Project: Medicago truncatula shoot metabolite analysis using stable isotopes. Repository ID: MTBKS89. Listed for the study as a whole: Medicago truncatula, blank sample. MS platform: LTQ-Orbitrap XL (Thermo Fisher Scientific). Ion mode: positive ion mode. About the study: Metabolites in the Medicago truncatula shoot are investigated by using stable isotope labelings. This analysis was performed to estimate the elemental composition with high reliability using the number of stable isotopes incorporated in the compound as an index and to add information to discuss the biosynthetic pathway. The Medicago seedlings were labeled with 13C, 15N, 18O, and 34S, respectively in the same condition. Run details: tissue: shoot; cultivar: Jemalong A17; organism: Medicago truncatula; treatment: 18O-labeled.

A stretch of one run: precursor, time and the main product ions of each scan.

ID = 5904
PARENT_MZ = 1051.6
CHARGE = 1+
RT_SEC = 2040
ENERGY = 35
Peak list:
426.1 / 100
507.2 / 32
622.1 / 22
726.0 / 19
772.5 / 45
839.3 / 28
843.8 / 19
852.0 / 31
872.4 / 45
889.7 / 24
890.5 / 36
967.1 / 28
976.0 / 19
989.6 / 33
1008.5 / 22
1032.8 / 52
1034.0 / 56
1039.2 / 39
$$$$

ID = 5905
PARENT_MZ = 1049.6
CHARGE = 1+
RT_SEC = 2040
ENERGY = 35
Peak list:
434.5 / 16
595.8 / 22
638.6 / 20
721.9 / 22
812.6 / 46
843.9 / 20
868.8 / 56
879.2 / 33
887.2 / 67
901.1 / 100
946.4 / 17
964.6 / 52
985.4 / 40
990.4 / 31
1005.6 / 17
1011.7 / 21
1029.8 / 32
1030.6 / 72
$$$$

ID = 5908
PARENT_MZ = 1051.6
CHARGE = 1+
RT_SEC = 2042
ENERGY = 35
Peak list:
405.4 / 14
423.4 / 14
425.4 / 72
581.4 / 13
582.8 / 22
583.4 / 61
584.4 / 11
601.3 / 21
602.7 / 9
673.3 / 18
722.9 / 22
724.0 / 17
725.0 / 23
767.1 / 9
902.6 / 10
903.2 / 70
904.3 / 66
905.2 / 100
$$$$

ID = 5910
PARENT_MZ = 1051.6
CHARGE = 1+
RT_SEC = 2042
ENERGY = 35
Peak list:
425.1 / 44
507.0 / 72
508.4 / 37
594.4 / 27
595.1 / 31
709.8 / 52
743.5 / 25
804.6 / 21
819.4 / 30
820.6 / 91
932.5 / 29
967.1 / 53
975.7 / 52
976.5 / 100
989.5 / 40
1006.0 / 52
1008.9 / 94
1033.6 / 56
$$$$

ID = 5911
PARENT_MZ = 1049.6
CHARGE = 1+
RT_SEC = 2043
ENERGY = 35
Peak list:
331.2 / 28
437.4 / 9
704.5 / 42
709.3 / 12
763.6 / 41
813.5 / 47
858.5 / 17
885.7 / 10
898.1 / 55
898.7 / 33
940.9 / 29
958.8 / 25
964.4 / 57
985.5 / 70
1005.2 / 100
1030.6 / 88
1031.3 / 49
$$$$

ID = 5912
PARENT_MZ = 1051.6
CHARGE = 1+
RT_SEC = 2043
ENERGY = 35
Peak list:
507.1 / 54
521.2 / 12
605.4 / 19
673.4 / 14
793.5 / 24
821.5 / 12
891.5 / 45
906.8 / 15
935.7 / 13
951.3 / 19
951.9 / 31
964.9 / 12
975.6 / 21
977.4 / 100
991.4 / 15
1009.5 / 63
1034.5 / 17
1035.6 / 12
$$$$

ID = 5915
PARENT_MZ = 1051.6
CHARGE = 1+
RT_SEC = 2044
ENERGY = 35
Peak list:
457.4 / 17
573.1 / 20
583.2 / 20
672.9 / 38
709.7 / 29
710.9 / 15
791.4 / 22
875.6 / 44
881.2 / 40
889.8 / 81
905.0 / 59
936.4 / 41
966.0 / 17
975.5 / 100
991.2 / 34
1007.7 / 63
1019.0 / 20
1033.6 / 14
$$$$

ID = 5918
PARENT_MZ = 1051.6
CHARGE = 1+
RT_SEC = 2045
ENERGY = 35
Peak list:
507.2 / 48
508.3 / 43
651.0 / 36
693.9 / 34
727.0 / 32
727.7 / 35
758.9 / 50
761.9 / 36
773.4 / 39
892.0 / 29
924.8 / 60
950.4 / 95
952.6 / 86
967.3 / 100
976.7 / 30
979.6 / 35
1008.7 / 98
1034.8 / 52
$$$$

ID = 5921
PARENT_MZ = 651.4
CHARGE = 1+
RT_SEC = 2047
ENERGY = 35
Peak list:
184.2 / 22
185.1 / 29
395.2 / 6
408.2 / 8
435.4 / 7
442.3 / 7
471.3 / 32
489.1 / 9
563.0 / 7
565.4 / 12
575.1 / 14
601.4 / 6
605.1 / 5
607.1 / 16
613.1 / 6
615.2 / 7
619.2 / 100
633.4 / 19
$$$$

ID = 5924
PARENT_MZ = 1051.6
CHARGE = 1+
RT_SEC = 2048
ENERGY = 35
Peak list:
415.2 / 40
445.3 / 33
552.4 / 19
597.6 / 33
727.4 / 52
933.9 / 30
937.6 / 26
949.5 / 34
962.7 / 20
965.2 / 50
966.0 / 55
975.6 / 100
991.7 / 77
1005.1 / 24
1019.8 / 18
1023.7 / 21
1032.9 / 53
1033.6 / 49
$$$$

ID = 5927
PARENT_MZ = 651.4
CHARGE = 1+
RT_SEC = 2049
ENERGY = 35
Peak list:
184.2 / 64
185.1 / 43
329.5 / 11
364.3 / 13
435.5 / 14
453.4 / 18
471.1 / 80
511.6 / 13
528.7 / 17
543.2 / 15
553.4 / 17
565.4 / 13
577.6 / 11
607.2 / 18
619.2 / 100
631.4 / 20
632.9 / 14
633.5 / 14
$$$$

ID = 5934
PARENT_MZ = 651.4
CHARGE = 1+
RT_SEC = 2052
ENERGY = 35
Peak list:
184.1 / 100
185.2 / 96
435.5 / 25
453.2 / 14
471.2 / 75
528.4 / 27
553.1 / 15
565.4 / 19
575.2 / 25
589.1 / 13
591.5 / 25
610.0 / 14
614.1 / 18
615.4 / 26
619.1 / 64
619.7 / 21
631.1 / 13
633.3 / 79
$$$$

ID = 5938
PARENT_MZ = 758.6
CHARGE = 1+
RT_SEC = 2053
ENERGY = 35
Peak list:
353.4 / 28
455.1 / 27
479.4 / 39
496.4 / 32
501.7 / 34
502.5 / 52
585.2 / 32
656.8 / 31
671.4 / 30
673.5 / 100
711.9 / 44
715.7 / 45
721.2 / 28
738.4 / 29
739.4 / 52
740.4 / 98
741.3 / 34
745.5 / 26
$$$$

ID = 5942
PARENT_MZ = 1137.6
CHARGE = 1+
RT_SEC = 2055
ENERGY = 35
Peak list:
716.7 / 52
741.5 / 24
829.1 / 45
861.1 / 37
948.2 / 17
952.7 / 46
974.6 / 22
1003.5 / 75
1028.4 / 68
1044.9 / 100
1052.2 / 19
1075.4 / 18
1091.1 / 46
1093.3 / 31
1113.5 / 50
1117.8 / 72
1121.5 / 50
$$$$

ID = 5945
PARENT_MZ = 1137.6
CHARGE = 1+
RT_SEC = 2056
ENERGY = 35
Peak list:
544.7 / 13
600.6 / 100
614.4 / 39
682.5 / 23
727.9 / 21
735.0 / 29
770.1 / 56
809.7 / 8
811.7 / 29
816.1 / 18
877.3 / 21
890.7 / 55
907.2 / 13
1049.2 / 9
1093.4 / 73
1120.0 / 14
$$$$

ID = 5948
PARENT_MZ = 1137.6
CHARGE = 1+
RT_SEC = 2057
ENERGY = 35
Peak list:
558.1 / 17
812.7 / 52
827.5 / 24
830.0 / 72
859.1 / 33
862.8 / 100
929.3 / 23
938.6 / 60
960.1 / 33
973.8 / 19
983.2 / 43
994.9 / 21
1050.4 / 31
1075.2 / 51
1077.5 / 44
1089.8 / 13
1094.5 / 13
1120.6 / 16
$$$$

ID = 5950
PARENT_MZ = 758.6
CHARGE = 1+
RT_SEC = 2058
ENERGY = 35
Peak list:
455.2 / 26
496.5 / 30
502.6 / 47
563.3 / 36
613.5 / 29
617.9 / 27
667.5 / 34
673.5 / 36
703.2 / 35
711.0 / 91
712.1 / 33
713.8 / 37
715.6 / 43
722.6 / 44
723.4 / 26
739.2 / 100
740.4 / 68
741.3 / 35
$$$$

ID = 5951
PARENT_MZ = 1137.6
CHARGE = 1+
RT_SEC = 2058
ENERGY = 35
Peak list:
577.4 / 71
585.5 / 49
675.9 / 67
697.1 / 92
787.1 / 23
799.5 / 83
829.5 / 41
846.8 / 100
849.2 / 36
858.6 / 28
869.1 / 75
885.7 / 48
909.1 / 31
916.5 / 61
978.6 / 49
1001.1 / 31
1043.4 / 20
1082.6 / 46
$$$$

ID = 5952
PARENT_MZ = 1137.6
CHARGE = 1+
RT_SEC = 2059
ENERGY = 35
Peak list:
493.4 / 32
606.4 / 17
686.1 / 37
812.0 / 17
847.7 / 57
874.6 / 40
932.2 / 25
973.9 / 55
992.3 / 81
1015.5 / 30
1030.3 / 42
1063.5 / 9
1070.4 / 45
1091.1 / 71
1093.6 / 7
1094.9 / 17
1100.4 / 100
1120.5 / 76
$$$$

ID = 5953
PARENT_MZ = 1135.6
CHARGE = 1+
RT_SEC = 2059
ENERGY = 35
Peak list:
513.4 / 26
555.4 / 18
586.1 / 32
735.3 / 100
922.9 / 33
946.6 / 14
973.4 / 52
983.4 / 70
986.7 / 33
993.4 / 36
1017.7 / 45
1040.6 / 19
1047.7 / 13
1050.7 / 12
1056.5 / 18
1067.4 / 31
1077.6 / 18
1099.6 / 13
$$$$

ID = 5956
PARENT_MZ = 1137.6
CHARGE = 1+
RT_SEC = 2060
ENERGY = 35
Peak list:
425.4 / 80
581.5 / 24
582.7 / 36
583.5 / 100
601.1 / 41
603.1 / 30
657.2 / 43
659.3 / 47
779.2 / 40
780.3 / 27
781.2 / 38
835.0 / 26
851.0 / 25
852.2 / 26
853.1 / 32
903.2 / 89
904.3 / 43
905.2 / 66
$$$$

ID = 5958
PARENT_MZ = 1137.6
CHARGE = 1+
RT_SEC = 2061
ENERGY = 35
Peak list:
434.4 / 6
489.3 / 5
617.2 / 19
637.7 / 100
708.6 / 40
759.0 / 20
813.6 / 17
878.5 / 4
936.2 / 16
961.6 / 26
970.0 / 9
1023.8 / 22
1039.3 / 25
1042.7 / 10
1053.4 / 13
1085.1 / 13
1094.3 / 13
1118.0 / 34
$$$$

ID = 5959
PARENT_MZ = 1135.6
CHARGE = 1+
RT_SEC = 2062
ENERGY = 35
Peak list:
528.1 / 17
641.1 / 25
653.1 / 32
813.6 / 47
861.3 / 26
877.9 / 100
921.2 / 95
971.2 / 42
1050.1 / 75
1091.3 / 15
$$$$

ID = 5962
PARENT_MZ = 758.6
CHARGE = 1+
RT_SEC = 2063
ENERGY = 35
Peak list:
450.3 / 28
479.5 / 31
496.3 / 53
502.5 / 90
597.3 / 33
598.5 / 33
616.6 / 28
654.7 / 32
672.3 / 34
697.6 / 41
698.7 / 32
712.4 / 31
713.2 / 79
715.6 / 97
736.3 / 33
737.8 / 41
739.2 / 89
740.2 / 100
$$$$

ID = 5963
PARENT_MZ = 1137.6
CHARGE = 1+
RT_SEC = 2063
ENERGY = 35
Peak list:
376.9 / 31
415.0 / 15
447.4 / 33
494.3 / 45
501.5 / 13
557.6 / 22
583.6 / 18
721.4 / 30
724.0 / 39
800.8 / 56
845.6 / 27
870.9 / 21
875.4 / 35
975.7 / 32
1001.5 / 100
1049.2 / 36
1093.2 / 47
1137.5 / 39
$$$$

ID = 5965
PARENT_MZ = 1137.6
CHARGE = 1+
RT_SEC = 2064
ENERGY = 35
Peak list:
438.4 / 18
611.3 / 44
786.6 / 26
877.5 / 36
919.9 / 39
936.8 / 26
996.5 / 8
1004.9 / 66
1053.1 / 79
1063.1 / 100
1078.5 / 13
1086.5 / 12
1093.7 / 28
1119.5 / 97
1120.3 / 20
$$$$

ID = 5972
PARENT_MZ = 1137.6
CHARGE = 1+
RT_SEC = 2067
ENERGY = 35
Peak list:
647.9 / 22
673.4 / 15
793.5 / 32
838.2 / 32
877.3 / 36
924.0 / 100
939.6 / 16
944.7 / 41
975.7 / 16
1012.5 / 16
1014.4 / 28
1052.1 / 14
1052.9 / 15
1074.5 / 35
1091.7 / 24
1093.6 / 30
1101.0 / 32
1119.5 / 48
$$$$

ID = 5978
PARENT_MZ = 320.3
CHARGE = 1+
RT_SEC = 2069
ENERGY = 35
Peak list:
258.3 / 5
270.3 / 5
274.2 / 5
277.1 / 5
279.2 / 6
282.4 / 59
284.4 / 16
287.2 / 5
288.2 / 9
289.2 / 5
291.1 / 6
292.4 / 5
299.2 / 5
300.3 / 80
302.3 / 100
303.2 / 15
305.2 / 10
320.2 / 5
$$$$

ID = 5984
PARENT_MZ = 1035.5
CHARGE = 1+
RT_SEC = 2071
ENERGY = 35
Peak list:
297.4 / 30
439.3 / 21
455.5 / 30
703.0 / 19
711.8 / 40
792.6 / 30
798.7 / 17
864.9 / 48
865.6 / 23
873.5 / 26
922.1 / 27
949.9 / 75
972.5 / 31
975.2 / 29
989.5 / 29
991.3 / 100
992.6 / 54
1017.7 / 45
$$$$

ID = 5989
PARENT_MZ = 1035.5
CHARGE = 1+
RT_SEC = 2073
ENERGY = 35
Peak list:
535.2 / 31
711.4 / 47
782.2 / 26
787.2 / 40
813.4 / 31
829.5 / 29
855.6 / 62
859.8 / 27
873.5 / 100
889.3 / 20
891.5 / 24
904.3 / 29
923.7 / 44
939.3 / 31
950.8 / 52
990.8 / 25
991.6 / 32
1027.0 / 31
$$$$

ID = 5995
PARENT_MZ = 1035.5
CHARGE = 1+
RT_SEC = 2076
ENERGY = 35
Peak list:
581.2 / 42
679.1 / 30
711.6 / 48
729.3 / 59
739.6 / 21
743.0 / 25
785.4 / 31
843.3 / 27
854.7 / 26
873.3 / 85
891.5 / 100
939.0 / 28
950.4 / 68
973.3 / 26
989.1 / 70
990.6 / 25
1005.4 / 21
1015.5 / 47
$$$$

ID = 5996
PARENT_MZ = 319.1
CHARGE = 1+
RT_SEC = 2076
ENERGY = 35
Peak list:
229.1 / 3
257.2 / 36
258.2 / 3
259.2 / 5
263.2 / 8
272.2 / 7
287.1 / 100
288.1 / 9
289.3 / 5
291.2 / 4
300.3 / 5
301.2 / 5
304.1 / 30
305.2 / 3
319.2 / 5
$$$$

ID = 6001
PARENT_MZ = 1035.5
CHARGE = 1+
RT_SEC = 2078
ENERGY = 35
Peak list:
405.3 / 44
633.8 / 48
679.2 / 50
693.5 / 44
711.3 / 78
842.6 / 85
844.1 / 44
855.5 / 45
873.2 / 95
873.9 / 41
874.5 / 56
880.9 / 52
891.6 / 98
892.4 / 49
949.5 / 80
988.7 / 60
989.6 / 62
991.6 / 100
$$$$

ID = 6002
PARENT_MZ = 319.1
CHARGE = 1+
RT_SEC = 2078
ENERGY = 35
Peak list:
167.1 / 3
229.1 / 3
257.1 / 33
258.1 / 5
259.2 / 5
263.2 / 7
272.2 / 6
287.2 / 100
288.2 / 11
289.2 / 4
300.4 / 4
304.2 / 27
305.2 / 4
319.2 / 5
$$$$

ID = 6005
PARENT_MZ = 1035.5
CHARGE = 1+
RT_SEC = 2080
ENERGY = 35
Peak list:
601.7 / 21
648.7 / 16
659.4 / 9
709.0 / 15
829.2 / 10
839.5 / 8
842.3 / 13
853.1 / 13
855.6 / 9
873.3 / 100
891.4 / 24
927.5 / 17
930.7 / 10
931.8 / 11
989.0 / 32
991.5 / 62
1014.5 / 10
1017.3 / 28
$$$$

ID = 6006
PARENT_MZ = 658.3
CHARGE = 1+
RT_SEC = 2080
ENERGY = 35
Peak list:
217.1 / 4
231.2 / 3
249.0 / 3
275.9 / 4
277.0 / 6
285.4 / 8
327.1 / 4
345.2 / 15
376.9 / 5
411.2 / 3
429.1 / 20
447.1 / 93
465.0 / 100
517.4 / 3
527.0 / 4
533.3 / 7
570.1 / 19
640.4 / 25
$$$$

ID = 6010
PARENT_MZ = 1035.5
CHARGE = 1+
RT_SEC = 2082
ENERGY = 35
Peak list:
425.4 / 55
444.8 / 32
445.4 / 44
583.4 / 33
601.3 / 45
603.4 / 91
621.1 / 43
622.3 / 33
623.3 / 40
677.3 / 85
678.4 / 59
679.3 / 100
695.0 / 36
801.2 / 74
802.4 / 48
803.4 / 69
853.0 / 31
855.1 / 29
$$$$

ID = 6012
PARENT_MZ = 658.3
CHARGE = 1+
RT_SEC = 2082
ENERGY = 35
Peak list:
217.1 / 4
275.9 / 6
277.2 / 4
285.3 / 8
309.1 / 3
345.1 / 14
376.9 / 4
411.1 / 5
429.1 / 22
447.2 / 100
464.5 / 26
465.2 / 98
517.3 / 4
526.9 / 4
533.1 / 9
570.2 / 15
640.5 / 17
$$$$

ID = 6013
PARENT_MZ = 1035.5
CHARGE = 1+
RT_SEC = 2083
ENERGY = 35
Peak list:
409.4 / 16
438.3 / 19
576.4 / 27
711.7 / 35
712.5 / 42
786.9 / 24
790.1 / 22
807.4 / 20
830.3 / 23
873.4 / 49
874.5 / 20
892.4 / 20
921.2 / 49
932.5 / 25
950.9 / 19
954.8 / 35
992.8 / 100
1030.0 / 32
$$$$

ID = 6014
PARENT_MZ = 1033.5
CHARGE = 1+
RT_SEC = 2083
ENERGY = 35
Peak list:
297.5 / 24
374.6 / 26
409.0 / 33
708.6 / 72
721.7 / 32
800.4 / 25
801.3 / 92
841.6 / 38
845.9 / 29
870.7 / 60
872.1 / 36
889.7 / 90
948.4 / 43
970.3 / 56
975.3 / 56
987.7 / 46
989.6 / 100
997.6 / 70
$$$$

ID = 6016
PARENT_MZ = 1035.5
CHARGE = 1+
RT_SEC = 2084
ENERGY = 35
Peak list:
425.3 / 80
443.3 / 22
445.3 / 49
601.4 / 45
602.7 / 37
603.4 / 75
621.2 / 41
623.0 / 53
677.2 / 100
678.4 / 54
679.3 / 98
695.1 / 30
801.2 / 62
802.2 / 40
803.2 / 79
853.3 / 26
855.2 / 26
873.1 / 30
$$$$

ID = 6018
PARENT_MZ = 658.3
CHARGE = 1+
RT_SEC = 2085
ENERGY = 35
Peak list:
217.1 / 3
231.1 / 3
248.9 / 3
276.0 / 6
277.1 / 6
285.3 / 7
345.2 / 13
377.0 / 5
411.1 / 4
429.1 / 22
447.2 / 100
464.5 / 12
465.2 / 100
517.5 / 3
527.1 / 4
533.2 / 11
570.0 / 18
640.4 / 18
$$$$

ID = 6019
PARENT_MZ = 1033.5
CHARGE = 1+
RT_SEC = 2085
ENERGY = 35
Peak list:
311.3 / 27
425.4 / 21
443.1 / 38
449.2 / 22
569.3 / 27
677.0 / 35
681.8 / 27
823.2 / 30
851.8 / 20
903.7 / 23
910.5 / 21
928.6 / 38
947.4 / 36
948.2 / 37
965.6 / 43
987.4 / 24
989.8 / 22
1015.4 / 100
$$$$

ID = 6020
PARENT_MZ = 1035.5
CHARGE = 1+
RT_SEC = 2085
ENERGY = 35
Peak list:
641.5 / 17
667.4 / 22
696.7 / 13
711.4 / 31
712.4 / 26
753.3 / 17
796.0 / 34
844.6 / 21
856.0 / 43
873.4 / 30
874.6 / 79
910.0 / 13
946.1 / 13
948.6 / 18
952.0 / 13
991.6 / 100
992.3 / 22
1018.2 / 47
$$$$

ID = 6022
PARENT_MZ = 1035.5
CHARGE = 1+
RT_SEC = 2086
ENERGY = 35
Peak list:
425.4 / 55
443.3 / 27
445.3 / 51
601.3 / 38
602.6 / 39
603.4 / 100
620.9 / 52
623.0 / 55
677.3 / 85
678.4 / 61
679.4 / 90
695.0 / 23
696.9 / 23
801.2 / 60
802.4 / 43
803.2 / 72
855.3 / 23
873.2 / 28
$$$$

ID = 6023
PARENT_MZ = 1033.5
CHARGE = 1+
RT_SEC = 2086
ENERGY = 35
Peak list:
621.1 / 25
628.1 / 13
647.4 / 40
700.2 / 14
709.7 / 23
747.6 / 65
755.4 / 80
828.6 / 38
871.5 / 25
879.7 / 20
952.3 / 64
968.6 / 100
989.3 / 83
989.9 / 18
1012.8 / 40
1015.5 / 51
$$$$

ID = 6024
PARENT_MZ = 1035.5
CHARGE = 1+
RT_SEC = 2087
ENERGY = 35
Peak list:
425.3 / 39
475.1 / 43
573.8 / 26
615.4 / 47
679.4 / 28
693.4 / 25
694.3 / 32
711.4 / 35
712.3 / 52
844.5 / 27
855.1 / 34
872.6 / 54
873.6 / 100
874.4 / 51
991.5 / 50
992.8 / 35
1015.6 / 26
1018.5 / 83
$$$$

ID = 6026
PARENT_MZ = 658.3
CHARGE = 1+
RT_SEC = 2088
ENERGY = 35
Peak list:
275.9 / 6
285.3 / 7
299.2 / 3
309.2 / 5
327.1 / 6
345.2 / 14
377.0 / 9
385.1 / 3
411.3 / 4
429.0 / 24
447.2 / 89
464.5 / 17
465.1 / 100
515.2 / 6
517.5 / 8
533.3 / 11
570.1 / 20
640.5 / 52
$$$$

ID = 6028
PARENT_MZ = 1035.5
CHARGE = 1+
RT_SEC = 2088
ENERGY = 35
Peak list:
425.4 / 83
443.3 / 32
445.4 / 67
601.3 / 64
602.6 / 38
603.4 / 100
621.1 / 63
623.0 / 52
677.3 / 95
678.5 / 53
679.3 / 100
694.9 / 28
801.2 / 78
802.3 / 34
803.2 / 79
852.9 / 31
855.1 / 33
873.1 / 32
$$$$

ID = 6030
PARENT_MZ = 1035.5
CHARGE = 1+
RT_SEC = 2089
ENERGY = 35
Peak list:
438.0 / 19
603.3 / 21
667.5 / 13
711.6 / 33
712.6 / 16
855.8 / 21
871.9 / 24
873.4 / 100
874.2 / 40
929.4 / 14
974.3 / 22
977.2 / 16
991.8 / 56
992.6 / 29
1000.5 / 33
1018.1 / 14
1019.0 / 25
1019.8 / 24
$$$$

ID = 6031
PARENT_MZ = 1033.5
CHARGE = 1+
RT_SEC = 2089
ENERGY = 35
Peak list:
627.2 / 32
629.5 / 29
656.6 / 41
672.4 / 29
707.3 / 80
803.6 / 24
809.5 / 62
841.4 / 39
868.2 / 47
870.1 / 24
901.3 / 78
915.4 / 31
947.9 / 47
952.3 / 31
955.8 / 33
971.7 / 22
988.6 / 25
989.7 / 100
$$$$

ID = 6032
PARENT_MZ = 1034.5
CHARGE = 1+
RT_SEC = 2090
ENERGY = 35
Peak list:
564.1 / 26
604.2 / 5
635.9 / 26
728.6 / 16
797.0 / 14
872.3 / 14
945.9 / 17
949.3 / 5
950.0 / 22
958.5 / 22
988.7 / 37
990.7 / 100
1001.7 / 53
1011.4 / 16
$$$$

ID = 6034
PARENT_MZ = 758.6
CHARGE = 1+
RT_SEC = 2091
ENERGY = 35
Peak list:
496.2 / 5
502.4 / 6
568.9 / 3
597.4 / 3
655.5 / 3
671.5 / 5
672.9 / 5
673.6 / 6
674.7 / 4
697.3 / 6
712.5 / 4
713.5 / 5
714.9 / 6
715.5 / 100
716.6 / 25
740.4 / 12
$$$$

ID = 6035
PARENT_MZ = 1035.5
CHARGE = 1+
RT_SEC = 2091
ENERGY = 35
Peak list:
395.0 / 6
551.3 / 6
584.5 / 9
667.4 / 5
693.2 / 5
711.6 / 12
750.6 / 5
803.0 / 8
829.2 / 12
865.4 / 7
873.3 / 100
886.4 / 5
905.5 / 4
949.7 / 16
951.2 / 15
957.3 / 9
991.5 / 24
1017.3 / 25
$$$$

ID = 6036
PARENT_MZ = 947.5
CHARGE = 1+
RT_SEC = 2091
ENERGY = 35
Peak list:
443.3 / 21
463.4 / 14
569.2 / 14
601.4 / 89
606.5 / 17
619.4 / 29
621.0 / 47
784.5 / 44
785.5 / 17
799.9 / 18
800.5 / 100
801.2 / 82
861.3 / 20
862.5 / 29
879.5 / 19
902.7 / 17
903.8 / 45
929.1 / 77
$$$$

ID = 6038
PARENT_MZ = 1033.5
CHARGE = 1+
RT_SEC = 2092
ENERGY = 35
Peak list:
432.4 / 34
567.1 / 31
616.3 / 34
627.0 / 26
703.7 / 56
709.4 / 37
827.1 / 43
831.3 / 30
901.8 / 33
935.6 / 41
950.7 / 45
969.4 / 36
987.4 / 97
989.1 / 76
989.9 / 50
997.4 / 100
1013.0 / 36
1015.8 / 55
$$$$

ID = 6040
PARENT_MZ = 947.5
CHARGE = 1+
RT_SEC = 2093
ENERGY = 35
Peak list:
423.4 / 19
441.3 / 17
442.5 / 10
443.4 / 36
599.2 / 21
600.6 / 23
601.4 / 48
607.1 / 9
609.1 / 10
619.1 / 26
620.1 / 16
621.0 / 35
639.1 / 7
783.0 / 8
785.1 / 8
799.1 / 56
800.2 / 46
801.2 / 100
$$$$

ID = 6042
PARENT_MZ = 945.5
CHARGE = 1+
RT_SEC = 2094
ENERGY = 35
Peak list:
381.4 / 14
599.4 / 58
603.3 / 14
619.1 / 24
667.3 / 13
677.4 / 15
679.7 / 19
681.5 / 16
697.6 / 12
765.1 / 12
799.0 / 100
812.3 / 15
857.8 / 22
859.3 / 14
860.4 / 43
901.8 / 62
926.8 / 21
927.8 / 53
$$$$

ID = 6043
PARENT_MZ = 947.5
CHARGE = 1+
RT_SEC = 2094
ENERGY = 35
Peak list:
383.7 / 21
403.3 / 17
443.2 / 61
601.2 / 42
602.2 / 66
612.0 / 18
620.8 / 49
621.4 / 17
659.4 / 33
670.3 / 22
802.0 / 77
812.8 / 35
816.8 / 28
848.5 / 21
863.4 / 41
889.6 / 30
903.7 / 79
904.5 / 100
$$$$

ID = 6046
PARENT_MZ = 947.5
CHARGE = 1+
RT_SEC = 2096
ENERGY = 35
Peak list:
423.4 / 15
441.3 / 18
442.6 / 12
443.4 / 30
599.4 / 19
600.7 / 23
601.4 / 42
607.1 / 8
609.2 / 11
619.1 / 25
620.0 / 13
621.1 / 34
639.1 / 8
783.0 / 8
785.1 / 8
799.1 / 62
800.2 / 40
801.1 / 100
$$$$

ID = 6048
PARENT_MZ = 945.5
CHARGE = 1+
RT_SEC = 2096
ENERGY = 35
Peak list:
323.3 / 39
369.3 / 31
599.6 / 90
618.9 / 52
619.6 / 30
626.4 / 37
639.6 / 35
684.8 / 35
719.7 / 30
771.1 / 27
790.9 / 76
798.9 / 87
799.6 / 48
859.7 / 100
860.5 / 40
875.5 / 27
887.7 / 27
901.5 / 51
$$$$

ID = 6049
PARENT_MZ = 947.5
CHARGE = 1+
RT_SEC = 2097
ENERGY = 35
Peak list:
323.0 / 30
444.5 / 27
505.8 / 31
599.2 / 43
601.4 / 84
602.4 / 58
621.6 / 39
623.5 / 47
747.1 / 32
785.3 / 27
802.1 / 96
859.6 / 32
860.4 / 56
885.3 / 38
901.9 / 48
903.8 / 88
904.7 / 100
930.4 / 33
$$$$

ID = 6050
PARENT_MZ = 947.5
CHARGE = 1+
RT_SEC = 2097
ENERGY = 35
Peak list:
352.3 / 24
582.2 / 26
591.3 / 26
610.5 / 26
620.9 / 59
622.8 / 38
685.6 / 27
709.9 / 31
787.5 / 79
802.3 / 40
807.0 / 28
885.4 / 42
886.4 / 26
895.5 / 27
901.6 / 28
905.8 / 24
926.2 / 69
930.7 / 100
$$$$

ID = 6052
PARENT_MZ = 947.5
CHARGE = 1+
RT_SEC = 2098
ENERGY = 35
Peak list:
423.3 / 20
441.4 / 15
442.5 / 13
443.4 / 35
599.3 / 24
600.5 / 18
601.3 / 52
602.3 / 7
607.0 / 11
609.1 / 13
618.4 / 8
619.1 / 26
620.2 / 20
621.1 / 35
784.2 / 9
799.2 / 54
800.3 / 46
801.1 / 100
$$$$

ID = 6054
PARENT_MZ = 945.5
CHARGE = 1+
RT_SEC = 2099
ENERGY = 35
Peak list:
350.3 / 33
441.4 / 56
602.3 / 30
618.5 / 46
667.6 / 81
681.6 / 47
746.4 / 47
769.1 / 36
782.9 / 51
798.9 / 100
804.9 / 58
812.6 / 34
859.6 / 96
860.7 / 34
871.9 / 61
901.2 / 36
907.2 / 36
927.6 / 49
$$$$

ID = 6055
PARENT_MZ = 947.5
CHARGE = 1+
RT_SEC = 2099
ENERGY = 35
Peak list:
444.3 / 79
473.9 / 78
480.6 / 38
566.5 / 42
601.2 / 37
602.5 / 71
621.4 / 94
801.1 / 39
802.3 / 100
818.0 / 65
863.6 / 45
872.1 / 52
875.6 / 69
901.9 / 78
904.8 / 43
926.6 / 43
929.9 / 60
930.6 / 42
$$$$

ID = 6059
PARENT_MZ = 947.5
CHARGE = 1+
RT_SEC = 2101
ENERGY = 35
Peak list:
323.1 / 33
423.3 / 23
443.2 / 73
462.9 / 23
601.4 / 83
605.5 / 39
620.8 / 31
621.4 / 43
667.2 / 27
764.3 / 49
785.4 / 43
800.0 / 28
800.9 / 100
801.5 / 25
813.0 / 28
861.4 / 39
865.9 / 23
903.8 / 37
$$$$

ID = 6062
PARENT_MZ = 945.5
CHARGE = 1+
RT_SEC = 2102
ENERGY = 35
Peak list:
328.9 / 19
557.5 / 31
642.5 / 36
652.8 / 25
664.3 / 22
667.6 / 20
680.9 / 16
777.6 / 22
795.5 / 20
799.3 / 100
817.1 / 28
859.6 / 75
860.3 / 42
871.3 / 29
883.8 / 33
911.7 / 23
925.1 / 19
927.6 / 18
$$$$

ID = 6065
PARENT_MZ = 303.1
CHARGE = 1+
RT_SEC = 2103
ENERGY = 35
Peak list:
139.0 / 5
168.0 / 20
241.1 / 11
247.1 / 20
269.1 / 10
287.1 / 5
288.1 / 100
289.1 / 7
303.2 / 6
$$$$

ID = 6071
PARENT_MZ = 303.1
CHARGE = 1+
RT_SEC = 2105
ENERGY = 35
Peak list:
139.1 / 5
168.1 / 19
241.1 / 11
247.1 / 20
269.2 / 9
287.1 / 5
288.1 / 100
289.2 / 9
303.1 / 7
$$$$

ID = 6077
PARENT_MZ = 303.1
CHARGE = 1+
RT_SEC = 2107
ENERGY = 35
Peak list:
139.1 / 5
168.0 / 21
241.1 / 11
247.2 / 20
269.1 / 10
271.2 / 3
287.3 / 8
288.1 / 100
289.2 / 8
303.2 / 7
$$$$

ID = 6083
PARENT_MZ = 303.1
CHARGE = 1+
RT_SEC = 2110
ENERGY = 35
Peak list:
139.2 / 5
168.1 / 19
241.1 / 11
247.2 / 21
269.1 / 11
287.3 / 8
288.2 / 100
289.3 / 8
303.2 / 6
$$$$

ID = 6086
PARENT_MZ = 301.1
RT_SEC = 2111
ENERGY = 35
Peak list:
166.1 / 8
168.2 / 11
227.3 / 32
228.3 / 6
239.1 / 6
241.1 / 6
245.2 / 22
267.2 / 3
269.3 / 7
273.3 / 3
282.4 / 6
283.2 / 8
286.1 / 100
287.1 / 10
301.2 / 6
$$$$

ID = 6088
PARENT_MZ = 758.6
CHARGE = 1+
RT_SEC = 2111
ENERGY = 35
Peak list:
447.9 / 55
477.3 / 38
478.5 / 45
527.1 / 74
590.8 / 70
658.5 / 36
673.4 / 71
676.5 / 50
677.4 / 39
698.5 / 40
704.3 / 44
711.7 / 51
727.2 / 44
737.4 / 38
738.3 / 44
739.5 / 100
740.8 / 77
741.6 / 40
$$$$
